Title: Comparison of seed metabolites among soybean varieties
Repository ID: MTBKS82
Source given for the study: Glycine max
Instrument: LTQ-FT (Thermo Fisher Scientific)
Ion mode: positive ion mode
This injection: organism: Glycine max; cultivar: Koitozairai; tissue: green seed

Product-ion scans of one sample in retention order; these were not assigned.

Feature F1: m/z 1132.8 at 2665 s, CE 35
strong (>30%): 1101.5
weak (<5%): 1043.6

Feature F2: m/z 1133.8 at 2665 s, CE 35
strong (>30%): 1101.4 1102.6

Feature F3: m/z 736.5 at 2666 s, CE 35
strong (>30%): 595.4 596.5

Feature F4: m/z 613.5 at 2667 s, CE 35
strong (>30%): 521.4 539.6 595.5 596.5
medium (5-30%): 333.4 335.5 337.4 398.5 399.3 437.5 450.4 489.3 503.4 504.5 517.6 522.6 557.6 577.6

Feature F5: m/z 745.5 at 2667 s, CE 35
strong (>30%): 573.4 727.4
medium (5-30%): 313.3 317.3 602.6 603.4 605.4 631.2 646.9 709.0 726.4 728.4
weak (<5%): 565.7 600.2 693.7 709.7

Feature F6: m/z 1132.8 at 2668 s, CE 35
strong (>30%): 1101.5

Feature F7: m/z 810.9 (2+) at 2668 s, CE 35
strong (>30%): 666.1 680.1 736.4 737.1 1164.6
medium (5-30%): 681.1 722.6 738.0 788.1 789.1 792.9 793.7 994.5 1065.6 1066.5 1165.6 1166.7 1222.7

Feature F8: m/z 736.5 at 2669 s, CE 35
strong (>30%): 595.5 596.5

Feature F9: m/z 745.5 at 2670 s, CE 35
strong (>30%): 573.5
medium (5-30%): 313.7 335.5 419.9 550.2 588.4 600.5 601.3 602.5 603.6 678.3 685.1 694.4 709.5 725.5 726.8 728.3
weak (<5%): 353.4

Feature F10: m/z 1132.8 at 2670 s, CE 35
strong (>30%): 1101.5
weak (<5%): 1043.4

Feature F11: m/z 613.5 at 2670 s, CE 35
strong (>30%): 521.4 595.5 596.5
medium (5-30%): 299.4 335.3 337.3 397.3 449.3 450.4 451.4 489.3 502.8 503.5 504.4 505.4 522.5 529.4 539.5

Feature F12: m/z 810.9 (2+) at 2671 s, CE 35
strong (>30%): 680.1 736.6
medium (5-30%): 666.1 667.1 681.1 722.7 728.0 737.6 788.2 789.1 792.8 793.7 994.5 1065.5 1164.6 1165.6 1221.7 1222.7

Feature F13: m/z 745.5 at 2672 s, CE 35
strong (>30%): 573.5
medium (5-30%): 317.3 335.4 501.7 600.5 602.6 603.7 672.5 726.3 727.4
weak (<5%): 601.4 632.4 709.7

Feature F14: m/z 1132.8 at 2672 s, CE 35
strong (>30%): 1101.5

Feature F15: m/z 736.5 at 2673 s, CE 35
strong (>30%): 595.4 596.5

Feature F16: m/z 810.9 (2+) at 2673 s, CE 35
strong (>30%): 680.1 736.4 737.1
medium (5-30%): 666.1 681.0 722.7 723.6 727.7 788.0 788.8 793.1 1065.6 1066.7 1164.7 1165.7 1166.7 1221.7 1222.6

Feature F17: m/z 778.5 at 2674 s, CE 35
strong (>30%): 245.6 342.3 371.1 376.2 377.9 500.4 503.0 504.0 519.1 573.4 665.5 725.9 741.5 743.7 759.0 760.1 761.5
medium (5-30%): 740.8

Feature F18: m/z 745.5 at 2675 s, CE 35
strong (>30%): 573.4 727.3
medium (5-30%): 281.1 313.4 335.4 415.3 600.5 601.6 602.4 603.6 609.8 629.4 634.0 681.0 725.8 728.5 732.3
weak (<5%): 307.3

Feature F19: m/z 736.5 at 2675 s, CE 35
strong (>30%): 595.5 596.5

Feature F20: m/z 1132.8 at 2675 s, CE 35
strong (>30%): 1101.5
weak (<5%): 1043.3

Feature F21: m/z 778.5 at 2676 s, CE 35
strong (>30%): 281.3 341.0 372.2 500.4 505.3 518.3 520.9 573.4 574.6 614.8 651.5 679.5 681.9 740.8 759.5 760.4 761.5
medium (5-30%): 741.5

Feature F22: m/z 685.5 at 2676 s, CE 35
strong (>30%): 573.6
medium (5-30%): 317.3 572.6 574.6
weak (<5%): 571.4

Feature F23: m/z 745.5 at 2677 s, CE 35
strong (>30%): 573.5
medium (5-30%): 317.4 335.5 393.4 602.3 646.4 726.6 727.4
weak (<5%): 603.6 709.1

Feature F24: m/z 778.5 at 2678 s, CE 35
strong (>30%): 297.3 327.1 373.1 377.8 429.1 503.9 573.5 604.7 613.5 614.7 651.5 665.5 677.4 678.6 709.9 758.7 759.8 760.5

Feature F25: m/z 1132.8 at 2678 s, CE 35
strong (>30%): 1101.5
medium (5-30%): 1043.5

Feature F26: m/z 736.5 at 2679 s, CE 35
strong (>30%): 595.4 596.5

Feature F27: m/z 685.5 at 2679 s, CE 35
strong (>30%): 573.4
medium (5-30%): 317.4 574.6
weak (<5%): 571.6

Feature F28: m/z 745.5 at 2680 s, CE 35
strong (>30%): 573.6
medium (5-30%): 261.3 317.3 335.3 343.1 353.3 449.3 450.3 600.4 601.6 603.6 622.3 632.7 646.5 647.5 694.5 727.5
weak (<5%): 577.2

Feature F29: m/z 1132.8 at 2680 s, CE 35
strong (>30%): 1101.5
medium (5-30%): 1043.4

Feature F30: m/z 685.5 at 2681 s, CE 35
strong (>30%): 573.4
medium (5-30%): 317.4
weak (<5%): 571.6

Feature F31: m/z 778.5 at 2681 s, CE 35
strong (>30%): 281.1 325.0 370.9 373.3 380.2 429.3 500.2 502.8 504.4 573.6 574.5 647.0 665.5 723.5 729.5 741.9 743.0 759.6

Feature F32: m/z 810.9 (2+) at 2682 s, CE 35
strong (>30%): 680.1 736.6
medium (5-30%): 665.8 666.6 681.1 722.7 723.7 727.6 737.5 788.2 793.6 994.6 1065.6 1164.6 1165.6 1221.7 1222.7

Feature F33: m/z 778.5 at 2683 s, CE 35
strong (>30%): 282.1 519.3 573.7 665.7 705.3 741.5
medium (5-30%): 226.2 281.4 494.3 500.6 504.0 505.0 518.3 553.2 606.5 615.4 647.7 742.3

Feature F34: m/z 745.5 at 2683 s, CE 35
strong (>30%): 573.5
medium (5-30%): 316.7 600.6 601.6 602.6 603.7 604.9 615.6 633.4 656.5 680.4 694.1 695.0 696.5 709.4 726.5 727.2 728.5

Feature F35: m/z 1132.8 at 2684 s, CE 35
strong (>30%): 1101.5
weak (<5%): 1043.6

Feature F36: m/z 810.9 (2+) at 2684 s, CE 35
strong (>30%): 679.9 680.5 736.7
medium (5-30%): 666.2 667.1 723.1 737.6 788.2 1065.7 1164.6 1165.7 1221.6 1222.6
weak (<5%): 681.4 722.4 789.2

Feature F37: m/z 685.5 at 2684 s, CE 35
strong (>30%): 573.5
medium (5-30%): 317.2 572.6 574.5
weak (<5%): 571.7

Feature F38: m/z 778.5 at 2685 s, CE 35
strong (>30%): 281.0 371.4 500.3 504.2 519.5 573.4 740.5 741.4 743.5 759.8 760.7 761.4
medium (5-30%): 282.1 357.2 574.4 648.7 651.9 758.5

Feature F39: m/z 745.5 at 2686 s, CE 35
strong (>30%): 573.5 727.4
medium (5-30%): 313.5 317.6 335.3 454.9 572.7 574.6 600.6 602.8 605.6 608.4 647.0 684.8 694.3 699.5 709.2 728.3

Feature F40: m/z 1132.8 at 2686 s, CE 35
strong (>30%): 1101.5

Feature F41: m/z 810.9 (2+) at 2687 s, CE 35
strong (>30%): 680.1 736.5 737.1
medium (5-30%): 665.9 666.6 681.1 722.7 727.8 738.0 788.1 793.6 994.5 1065.6 1066.6 1164.6 1165.6 1221.7 1222.8

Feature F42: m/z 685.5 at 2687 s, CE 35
strong (>30%): 573.6
medium (5-30%): 317.4 572.8 574.5

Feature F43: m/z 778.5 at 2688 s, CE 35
strong (>30%): 281.2 328.5 418.5 503.1 504.2 518.6 573.3 574.5 598.8 614.9 617.7 639.5 648.3 658.6 665.5 742.3 758.3 759.3

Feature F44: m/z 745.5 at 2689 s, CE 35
strong (>30%): 573.5
medium (5-30%): 335.5 602.6 647.3 693.3 693.9 727.3
weak (<5%): 313.3 317.4 381.1 415.3 449.4 491.5 539.2 591.6 603.8 726.3 728.5

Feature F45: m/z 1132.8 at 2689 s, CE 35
strong (>30%): 1101.5
weak (<5%): 1043.5

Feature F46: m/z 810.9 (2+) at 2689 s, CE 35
strong (>30%): 680.1 736.7
medium (5-30%): 666.2 681.2 722.6 727.7 737.6 788.1 793.7 994.5 1065.5 1066.6 1164.5 1165.6 1166.6 1221.7 1222.7
weak (<5%): 667.1

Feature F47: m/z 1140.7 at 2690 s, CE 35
strong (>30%): 1081.7 1082.7 1121.7
medium (5-30%): 1010.6 1083.7 1084.7 1122.7 1123.7
weak (<5%): 1053.6

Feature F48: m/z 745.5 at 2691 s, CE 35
strong (>30%): 573.5
medium (5-30%): 335.5 600.5 601.4 602.6 694.3 709.3 726.6
weak (<5%): 449.3

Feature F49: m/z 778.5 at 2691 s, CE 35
strong (>30%): 281.4 342.9 355.1 371.2 429.0 430.0 445.8 500.4 501.5 504.4 574.7 741.5 742.6 758.1 759.3 760.4 761.4
medium (5-30%): 587.9

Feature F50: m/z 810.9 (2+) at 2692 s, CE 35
strong (>30%): 680.1 736.4 737.0
medium (5-30%): 666.1 671.3 681.1 722.7 727.5 737.6 788.2 792.8 793.6 1065.6 1164.6 1165.6 1166.6 1221.7 1222.7

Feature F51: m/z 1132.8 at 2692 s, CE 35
strong (>30%): 1101.4
medium (5-30%): 1043.4

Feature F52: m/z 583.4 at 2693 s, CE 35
strong (>30%): 491.5
medium (5-30%): 221.3 425.5 492.5 565.4 566.5

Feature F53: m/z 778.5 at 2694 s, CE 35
strong (>30%): 283.1 298.9 349.1 370.8 373.2 429.0 445.8 492.9 500.6 503.0 521.5 573.4 574.5 615.6 666.4 741.5 744.0 760.5

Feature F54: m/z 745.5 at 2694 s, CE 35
strong (>30%): 573.6
medium (5-30%): 313.5 335.4 393.4 429.4 488.6 600.7 601.5 602.5 603.5 605.4 615.7 631.5 691.5 694.2 709.3 726.7 727.3

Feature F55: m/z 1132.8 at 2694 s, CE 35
strong (>30%): 1101.4
weak (<5%): 1043.4

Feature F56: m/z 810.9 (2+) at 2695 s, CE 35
strong (>30%): 680.1 736.6
medium (5-30%): 666.2 681.1 722.4 723.1 737.5 788.0 788.8 793.2 794.2 1065.6 1066.6 1164.6 1165.6 1221.7
weak (<5%): 727.6 1166.7

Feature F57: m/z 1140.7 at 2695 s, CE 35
strong (>30%): 1081.7 1082.6 1121.6
medium (5-30%): 1083.7 1122.7 1123.8
weak (<5%): 1111.8

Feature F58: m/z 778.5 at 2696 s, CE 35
strong (>30%): 267.2 281.2 445.3 500.2 503.2 504.0 573.6 601.6 614.6 615.9 617.5 657.9 664.4 702.7 734.1 742.2 758.3 759.4

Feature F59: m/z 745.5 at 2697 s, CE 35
strong (>30%): 573.4
medium (5-30%): 554.3 600.5 601.4 602.6 605.3 631.5 694.2 727.0
weak (<5%): 415.4 632.4 656.5 728.7 729.5

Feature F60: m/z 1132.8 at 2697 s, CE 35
strong (>30%): 1101.5
